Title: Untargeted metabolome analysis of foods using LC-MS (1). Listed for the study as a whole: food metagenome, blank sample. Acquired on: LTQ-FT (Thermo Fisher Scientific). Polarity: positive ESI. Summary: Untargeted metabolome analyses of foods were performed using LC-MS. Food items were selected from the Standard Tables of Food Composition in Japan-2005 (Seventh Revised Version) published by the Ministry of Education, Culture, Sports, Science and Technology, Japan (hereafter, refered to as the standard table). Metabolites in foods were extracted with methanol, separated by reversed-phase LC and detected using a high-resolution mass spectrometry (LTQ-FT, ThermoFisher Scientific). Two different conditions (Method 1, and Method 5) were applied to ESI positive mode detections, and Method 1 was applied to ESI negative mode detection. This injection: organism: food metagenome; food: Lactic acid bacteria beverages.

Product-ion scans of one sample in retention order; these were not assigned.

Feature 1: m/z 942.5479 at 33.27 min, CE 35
780.592 45
858.530 333
870.613 42
888.542 530
906.508 195
924.555 999

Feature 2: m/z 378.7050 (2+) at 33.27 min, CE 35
226.119 150
244.201 40
251.176 45
263.135 642
264.214 61
296.603 37
305.271 143
312.827 167
321.210 510
321.891 125
355.939 201
357.213 37
361.094 90
369.750 462
370.384 493
400.267 37
476.470 79
477.389 57
494.346 999
495.355 260
513.309 301
514.348 63
609.523 55

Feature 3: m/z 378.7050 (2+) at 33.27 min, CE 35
226.042 134
227.046 32
244.162 44
251.158 41
263.130 620
264.244 98
296.316 39
305.275 134
312.872 138
321.369 732
339.301 37
355.964 158
361.075 100
369.769 402
370.411 672
400.338 47
476.381 74
477.398 51
494.383 999
495.388 224
513.308 281
514.349 70
609.562 58

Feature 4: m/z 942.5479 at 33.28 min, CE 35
698.472 32
728.199 47
781.537 51
859.005 57
859.616 236
860.542 241
872.508 34
888.791 53
889.632 384
890.528 376
907.544 170
908.531 110
925.536 999
926.652 841

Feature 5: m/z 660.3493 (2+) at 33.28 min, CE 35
244.211 394
440.413 73
537.399 391
543.643 70
552.321 999
553.024 216
561.850 73
570.423 264
579.477 121
605.987 73
610.444 48
642.329 565
643.249 48
644.956 41
651.484 45
784.833 56
799.482 62
843.423 52
844.649 46
860.515 106
880.240 88
914.405 51
1058.544 219
1059.554 85
1060.785 47
1076.577 352
1077.727 77
1098.361 46

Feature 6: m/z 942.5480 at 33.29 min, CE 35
780.674 40
858.532 374
870.595 42
888.523 507
906.622 165
924.551 999

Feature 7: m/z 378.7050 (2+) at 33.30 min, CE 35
226.076 145
251.131 59
263.182 582
264.199 58
305.336 104
312.676 87
321.377 577
356.000 225
361.012 91
370.049 999
370.811 80
400.306 44
476.462 99
477.335 50
494.383 978
495.446 185
513.327 247
514.454 69
609.369 62

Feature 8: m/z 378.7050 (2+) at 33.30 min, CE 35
226.209 132
244.222 41
251.191 57
263.150 631
264.198 87
305.408 183
312.745 62
321.239 429
321.940 151
355.983 118
357.355 45
361.319 66
370.053 999
371.046 145
400.244 36
476.444 104
477.361 36
494.395 885
495.363 226
513.319 233
514.365 66
609.487 53

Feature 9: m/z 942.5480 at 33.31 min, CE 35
646.543 35
728.508 59
781.629 44
782.567 33
859.517 197
860.609 310
872.543 32
889.436 316
890.635 500
907.584 138
908.504 185
924.915 66
925.561 672
926.566 999

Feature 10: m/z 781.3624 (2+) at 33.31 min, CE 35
659.688 221
664.324 193
702.218 188
709.012 402
717.433 247
722.772 227
731.532 446
734.063 216
737.928 520
742.102 641
749.261 232
754.378 165
758.732 168
759.817 386
760.797 242
762.492 999
763.352 980
769.153 532
771.810 222
871.783 245
898.650 405
905.447 188
915.141 293
916.725 225
925.698 233
1049.696 347
1108.509 211
1270.555 266

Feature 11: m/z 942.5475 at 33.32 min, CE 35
440.335 35
780.654 49
858.537 357
870.580 37
888.490 551
906.475 156
924.526 999

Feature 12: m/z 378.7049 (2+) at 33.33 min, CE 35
209.115 42
226.158 139
251.239 43
263.152 602
264.235 81
305.195 99
305.886 44
312.587 113
321.399 654
322.360 34
355.953 187
360.699 37
361.424 51
370.017 951
370.897 172
400.252 32
476.479 57
477.394 59
494.356 999
495.367 225
513.325 257
514.315 56
591.439 34
609.432 80

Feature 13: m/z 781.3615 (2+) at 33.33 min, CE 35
537.416 174
606.352 164
684.106 216
700.072 147
709.389 655
716.634 648
719.728 254
722.462 399
727.617 267
749.872 365
753.241 740
753.974 760
762.763 161
766.633 538
767.651 183
769.192 451
772.557 519
835.553 350
837.579 162
872.313 179
884.292 165
924.150 263
931.459 663
979.751 512
1032.321 169
1069.857 316
1108.229 711
1270.409 999

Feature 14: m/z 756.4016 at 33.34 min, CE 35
339.194 67
363.275 37
364.332 74
379.308 37
381.302 62
382.318 52
400.236 77
407.379 39
466.485 58
476.303 117
477.287 66
494.373 999
591.531 51
641.431 186
738.475 59
739.399 56

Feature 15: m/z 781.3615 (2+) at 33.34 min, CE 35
292.017 37
554.746 114
577.284 58
626.568 35
635.627 130
657.351 37
658.828 55
713.758 75
722.613 469
723.571 35
727.234 58
731.137 36
763.223 121
764.265 45
768.133 37
770.049 35
788.359 40
868.268 37
872.347 36
877.931 33
879.975 40
905.390 291
906.388 49
915.392 67
991.303 51
1108.475 999
1270.507 421
1271.624 52

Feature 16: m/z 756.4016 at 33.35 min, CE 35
339.353 62
363.089 36
364.275 85
381.356 38
382.250 72
400.325 47
407.358 37
466.377 94
476.333 144
477.430 57
494.360 999
591.513 30
641.506 201
738.402 81
739.540 71

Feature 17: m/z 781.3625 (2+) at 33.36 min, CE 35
244.382 319
257.698 531
283.052 165
307.502 98
537.616 141
722.177 210
739.414 119
763.043 562
765.724 250
766.624 999
839.076 703
905.381 303
927.339 762
930.236 229
940.273 618
956.861 346
1108.522 739
1270.577 258

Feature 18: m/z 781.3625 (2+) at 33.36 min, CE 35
273.964 60
291.695 39
292.314 97
554.851 88
577.235 64
635.706 126
658.644 80
722.751 448
723.653 113
728.227 33
737.870 80
745.346 76
748.498 47
753.104 87
754.039 32
757.781 80
758.665 39
760.373 68
769.559 39
905.486 369
921.757 45
927.331 32
934.816 36
936.728 39
1010.078 49
1108.500 999
1270.373 512
1271.290 39

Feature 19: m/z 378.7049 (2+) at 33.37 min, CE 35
226.101 142
227.207 31
244.172 50
251.168 45
263.129 643
264.234 134
296.490 33
305.366 154
312.883 119
321.269 479
321.993 205
356.009 157
357.144 44
361.096 92
370.049 942
370.910 214
476.378 76
477.310 59
478.478 32
494.383 999
495.350 298
496.396 44
513.308 240
514.318 88
609.436 61

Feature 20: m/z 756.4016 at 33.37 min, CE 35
235.230 35
364.305 179
365.326 42
379.401 37
380.009 35
381.371 108
382.408 56
400.372 64
466.500 80
476.461 104
477.369 102
494.340 999
495.296 590
513.456 41
545.435 185
591.602 40
592.458 44
593.306 37
610.463 78
628.529 66
641.550 218
642.556 252
703.368 90
708.764 70
733.852 86
738.442 53
739.677 173
740.611 80

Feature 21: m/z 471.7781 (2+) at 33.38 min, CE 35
244.171 498
245.194 42
391.175 31
440.306 52
453.790 34
462.961 124
503.336 73
665.418 44
681.450 155
682.508 72
699.463 999
700.486 290

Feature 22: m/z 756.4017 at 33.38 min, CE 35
339.291 51
351.423 34
363.125 45
364.288 78
381.761 79
382.366 81
400.389 75
466.363 78
476.402 213
477.527 39
494.315 999
513.125 42
591.630 70
641.478 124
738.512 115

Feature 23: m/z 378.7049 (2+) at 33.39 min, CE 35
226.119 151
227.094 31
244.103 31
251.114 38
263.135 635
264.144 104
305.385 129
312.918 93
321.422 594
322.335 31
339.293 36
356.043 161
361.055 99
362.103 31
370.069 999
370.862 174
400.271 50
476.470 92
477.370 63
494.378 961
495.367 324
496.384 44
513.290 200
514.356 103
609.445 55

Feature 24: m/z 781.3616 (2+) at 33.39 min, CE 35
274.049 75
292.159 77
441.361 42
453.788 46
554.747 106
577.196 51
610.741 60
635.643 115
673.861 41
697.220 68
709.337 46
713.983 52
722.774 253
723.572 74
727.487 64
731.491 53
733.945 44
742.245 50
743.169 56
763.367 125
764.238 105
770.492 59
886.817 89
905.511 205
1108.431 999
1153.594 51
1270.461 454
1454.320 55

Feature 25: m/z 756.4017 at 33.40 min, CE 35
339.375 59
363.156 43
364.222 83
379.288 33
381.468 57
382.275 72
400.271 69
466.261 70
476.388 126
477.396 99
494.342 999
495.289 332
545.350 117
591.488 38
610.366 66
628.573 80
641.407 136
642.482 74
738.427 31
739.489 204
740.549 66

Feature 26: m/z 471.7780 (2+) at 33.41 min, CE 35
244.097 443
245.161 37
440.288 43
453.773 36
462.959 110
503.406 72
665.422 34
681.423 162
682.455 52
699.462 999
700.466 297

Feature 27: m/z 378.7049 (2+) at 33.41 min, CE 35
226.098 106
244.231 34
263.124 438
264.158 138
288.278 60
305.174 46
305.775 71
312.737 75
313.419 33
321.470 465
322.289 76
356.103 134
361.030 72
361.697 37
370.257 999
371.482 39
400.182 37
452.127 72
476.377 35
477.315 51
494.370 696
495.377 391
496.442 79
513.279 178
514.394 98
565.276 73
609.354 42
610.375 38

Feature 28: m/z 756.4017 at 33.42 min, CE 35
364.326 93
370.257 38
379.269 54
382.390 76
383.415 57
400.256 97
401.219 37
424.155 40
466.357 89
476.478 117
477.394 140
494.375 999
495.311 532
545.364 383
574.404 37
591.364 50
592.146 54
610.527 135
628.566 199
641.516 142
642.543 177
714.095 39
715.038 33
734.305 46
739.417 639
740.571 155
745.689 93
748.607 50

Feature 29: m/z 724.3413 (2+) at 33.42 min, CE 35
592.459 35
619.376 33
643.490 43
652.060 90
681.096 43
682.506 440
689.407 40
697.448 999
699.798 45
706.431 246
711.265 56
712.160 43
715.536 55
838.124 62
855.283 52
859.971 61

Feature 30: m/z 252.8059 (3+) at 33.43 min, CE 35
237.530 999
246.897 55

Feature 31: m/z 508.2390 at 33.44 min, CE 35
207.115 110
235.053 216
256.193 83
322.221 232
332.269 50
357.263 69
375.265 315
385.145 575
403.285 999
421.215 50
436.466 79
437.333 147
447.346 36
453.908 35
462.258 38
472.267 32
487.565 44
490.282 521
491.348 38
499.269 326
499.909 129

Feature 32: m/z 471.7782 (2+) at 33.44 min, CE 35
244.103 455
245.217 44
440.241 48
453.712 35
462.975 128
503.348 54
681.436 189
682.565 57
699.455 999
700.523 290

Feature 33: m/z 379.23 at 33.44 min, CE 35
209.201 36
226.159 172
227.130 41
244.228 54
251.074 71
263.155 780
264.259 114
288.218 136
305.189 89
305.885 72
312.955 115
322.309 31
339.401 37
353.129 36
355.965 160
357.171 43
360.980 90
361.927 34
370.022 999
370.857 162

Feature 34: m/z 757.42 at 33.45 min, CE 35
340.307 56
351.340 42
353.232 85
363.427 82
381.306 85
382.312 89
400.418 75
452.178 46
466.352 61
467.423 60
476.269 134
477.330 93
494.370 863
495.393 336
513.306 64
545.340 450
592.440 56
610.539 178
611.547 76
628.574 457
641.436 135
642.544 89
713.478 61
720.753 50
738.330 76
739.516 999
740.630 245
744.094 129

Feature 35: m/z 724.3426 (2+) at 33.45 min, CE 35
643.341 34
679.937 42
682.431 264
683.055 100
685.417 34
697.542 999
703.066 43
706.383 276
707.004 40
710.541 37
712.713 42
713.915 47
715.302 57
854.915 55
855.517 31

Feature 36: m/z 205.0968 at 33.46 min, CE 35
188.009 999

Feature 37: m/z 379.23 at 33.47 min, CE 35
175.128 77
226.165 135
244.139 42
251.280 36
263.209 569
264.148 115
288.314 199
305.259 169
312.690 87
321.374 605
322.389 37
339.416 37
353.280 61
355.915 176
357.357 41
361.049 64
370.071 999
370.972 113

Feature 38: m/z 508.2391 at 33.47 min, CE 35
207.064 81
235.025 222
256.192 148
322.254 372
332.164 39
340.172 63
357.240 64
375.279 299
385.191 396
393.391 41
403.247 999
412.080 32
419.163 31
421.281 54
426.063 40
433.452 58
437.361 119
447.287 57
472.026 64
480.659 39
490.230 695
491.368 79
499.335 574
500.183 33

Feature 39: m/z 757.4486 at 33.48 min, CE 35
239.946 34
352.986 103
370.341 68
371.183 49
382.248 80
383.418 35
400.231 42
423.902 39
452.304 133
476.407 62
477.378 66
494.384 434
495.434 215
545.347 409
583.400 32
592.519 65
610.290 243
611.523 62
628.543 707
642.545 47
685.005 40
715.494 38
720.947 31
722.424 93
739.534 999
740.648 284
742.275 45
745.105 63

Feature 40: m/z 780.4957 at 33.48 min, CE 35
244.191 289
309.894 33
323.380 207
393.365 80
409.385 76
422.375 86
424.496 57
440.339 615
509.491 214
519.434 258
520.522 56
536.813 91
537.541 999
553.336 168
634.513 100
677.583 44
719.904 42
720.641 56
730.513 82
731.628 71
741.815 41
743.958 58
751.659 49
761.333 67
762.675 137
763.547 236
767.873 35
769.134 76

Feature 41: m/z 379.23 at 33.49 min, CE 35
175.153 138
226.167 156
227.083 31
240.060 48
244.227 39
251.196 66
263.111 664
264.101 177
288.256 427
305.356 235
312.780 123
321.375 813
322.374 33
325.045 52
339.332 46
352.994 148
355.982 175
357.035 69
361.057 187
370.022 999
370.874 246

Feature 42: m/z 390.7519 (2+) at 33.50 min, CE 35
244.182 554
341.249 308
440.286 354
537.365 999
553.334 32
634.571 43

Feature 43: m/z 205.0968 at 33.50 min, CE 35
187.998 999

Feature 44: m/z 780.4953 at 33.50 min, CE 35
244.156 243
323.295 177
341.232 38
438.433 38
440.259 395
509.396 84
519.435 130
520.486 45
537.508 999
553.291 113
634.517 74
652.709 43
672.065 31
677.961 36
725.201 34
731.245 41
762.599 109
763.623 98
766.343 42
768.026 59

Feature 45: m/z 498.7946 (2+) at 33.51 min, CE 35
240.206 36
247.083 83
360.188 139
432.682 31
436.274 33
473.311 47
481.269 144
481.878 107
490.064 999
491.035 31
619.641 54
620.481 197
621.455 67
637.469 60
638.449 35
733.496 151
734.567 61
740.478 117
741.537 32
750.630 103
751.635 47
864.667 31

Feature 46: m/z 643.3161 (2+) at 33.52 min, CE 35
212.086 56
325.396 65
363.290 156
422.190 39
432.975 58
478.431 89
481.471 109
491.432 36
529.570 102
535.435 60
538.365 300
577.998 89
587.015 999
625.070 73
626.241 57
634.565 239
694.377 58
751.475 356
752.382 114
761.458 39
808.536 52
864.520 84
923.540 337
924.618 115
961.549 859
962.592 214
1075.531 302
1076.583 71

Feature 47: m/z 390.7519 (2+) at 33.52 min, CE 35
244.138 607
341.296 332
381.816 32
440.304 347
537.418 999
553.499 36
634.505 36

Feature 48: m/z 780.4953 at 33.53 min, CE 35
244.088 226
323.381 107
341.412 56
409.250 43
422.286 44
424.206 36
440.341 410
509.409 137
519.372 227
537.478 999
553.398 87
601.435 48
634.605 108
652.388 64
689.688 32
701.692 35
731.910 53
762.341 62
763.346 85

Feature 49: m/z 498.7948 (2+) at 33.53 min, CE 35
239.195 30
247.164 57
360.223 144
432.877 41
436.335 38
473.228 50
481.444 278
490.018 999
619.830 38
620.529 236
621.502 73
637.489 54
638.564 31
732.731 42
733.552 110
734.646 45
740.564 102
741.617 40
750.525 102
751.594 35
847.522 33

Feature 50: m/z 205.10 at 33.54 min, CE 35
188.082 999

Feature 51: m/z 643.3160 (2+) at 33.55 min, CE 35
212.108 50
325.167 97
363.221 124
478.316 97
481.296 70
482.414 38
529.470 89
530.452 35
535.326 65
538.503 353
578.191 112
587.052 999
626.141 41
634.383 113
634.983 141
694.454 72
733.399 50
751.436 192
752.358 46
808.545 38
864.549 48
923.514 199
924.483 63
943.548 46
961.496 843
962.601 359
1075.513 192
1076.458 110
